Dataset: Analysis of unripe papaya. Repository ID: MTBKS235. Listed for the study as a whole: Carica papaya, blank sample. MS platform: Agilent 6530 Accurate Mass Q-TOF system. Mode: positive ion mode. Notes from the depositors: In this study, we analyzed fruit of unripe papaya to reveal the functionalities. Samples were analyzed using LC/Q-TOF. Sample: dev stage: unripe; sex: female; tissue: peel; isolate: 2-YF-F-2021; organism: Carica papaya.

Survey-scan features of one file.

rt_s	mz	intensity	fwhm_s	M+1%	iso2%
1754	302.229	1.4e3	4	-	-
1754	182.971	1.4e3	8	-	-
1755	297.083	1.3e3	13	-	-
1755	239.128	2.5e3	6	-	-
1755	199.168	1.6e3	7	-	-
1755	227.161	1.3e3	1	-	-
1756	237.184	1.5e3	7	-	-
1757	228.195	1.5e3	22	-	-
1758	227.164	1.3e3	1	-	-
1759	924.015	2.3e3	19	-	-
1759	59.059	1.7e3	24	-	-
1759	185.094	1.2e3	3	-	-
1761	199.167	1.3e3	15	-	-
1762	239.131	2.5e3	5	-	-
1764	182.971	1.4e3	18	-	-
1764	131.930	1.3e3	23	-	-
1764	158.967	2.1e3	1	-	-
1764	182.966	1.7e3	2	-	-
1766	105.034	2.2e3	6	-	-
1767	131.930	1.2e3	3	-	-
1768	228.197	1.4e3	2	-	-
1769	158.968	2.3e3	9	-	-
1769	158.153	1.2e3	26	-	-
1769	185.097	1.4e3	8	-	-
1770	200.200	2.7e3	5	-	-
1771	228.195	1.7e3	12	-	-
1772	304.296	2.5e3	2	-	-
1772	230.247	1.5e3	30	-	-
1772	748.035	1.2e3	4	-	-
1773	408.307	1.5e3	14	-	-
1774	59.059	1.9e3	39	-	-
1774	694.141	1.5e3	21	-	-
1774	182.974	1.5e3	2	-	-
1777	528.410	1.3e3	8	-	-
1779	408.309	1.3e3	11	-	-
1779	163.130	1.6e3	2	-	-
1782	228.195	1.5e3	10	-	-
1783	199.168	1.3e3	5	-	-
1783	158.967	2.1e3	12	-	-
1784	396.333	1.2e3	10	-	-
1784	158.080	1.3e3	8	-	-
1784	158.153	1.3e3	17	-	-
1786	182.972	1.4e3	5	-	-
1786	694.140	1.5e3	21	-	-
1787	219.195	1.8e3	6	-	-
1787	304.300	1.4e3	10	-	-
1788	427.311	1.3e3	4	-	-
1788	484.383	1.4e3	21	-	-
1789	274.274	1.3e3	13	-	-
1790	239.128	2.9e3	38	-	-
1790	163.132	1.7e3	29	-	-
1791	268.162	1.8e3	4	-	-
1791	314.283	1.7e3	8	-	-
1791	289.140	1.5e3	5	-	-
1792	405.302	1.6e3	4	-	-
1793	105.036	1.2e3	1	-	-
1793	284.186	2.6e3	5	-	-
1793	158.968	2.3e3	3	-	-
1793	197.097	1.8e3	6	-	-
1794	440.356	1.6e3	17	-	-
1795	228.195	1.6e3	7	-	-
1795	182.968	1.3e3	3	-	-
1796	304.297	1.4e3	6	-	-
1796	924.016	2.4e3	21	-	-
1798	396.331	1.7e3	20	-	-
1799	304.298	1.2e3	5	-	-
1800	182.966	1.5e3	5	-	-
1800	484.384	1.3e3	8	-	-
1800	748.541	1.6e3	8	-	-
1800	440.354	1.4e3	3	-	-
1801	185.095	1.3e3	8	-	-
1801	230.247	1.5e3	7	-	-
1802	228.195	1.7e3	11	-	-
1803	163.130	1.8e3	7	-	-
1804	528.409	1.3e3	30	-	-
1805	230.248	1.4e3	2	-	-
1806	158.968	1.9e3	45	-	-
1806	440.357	1.3e3	10	-	-
1806	247.226	1.2e3	8	-	-
1807	408.307	1.6e3	16	-	-
1808	304.299	1.3e3	11	-	-
1808	396.331	1.8e3	16	-	-
1808	182.968	1.5e3	1	-	-
1809	163.131	1.9e3	44	-	-
1809	352.305	1.2e3	18	-	-
1812	182.973	1.3e3	2	-	-
1812	229.141	1.6e3	6	-	-
1813	274.273	1.2e3	11	-	-
1814	694.141	1.6e3	21	-	-
1814	748.036	1.3e3	21	-	-
1815	185.096	1.6e3	10	-	-
1815	924.014	2.4e3	21	-	-
1818	182.966	1.5e3	1	-	-
1818	599.434	1.3e3	6	-	-
1818	408.307	1.3e3	3	-	-
1819	228.195	1.5e3	9	-	-
1819	618.470	1.8e3	7	-	-
1820	59.056	1.3e3	2	-	-
1820	484.383	1.5e3	15	-	-
1822	924.012	2.0e3	3	-	-
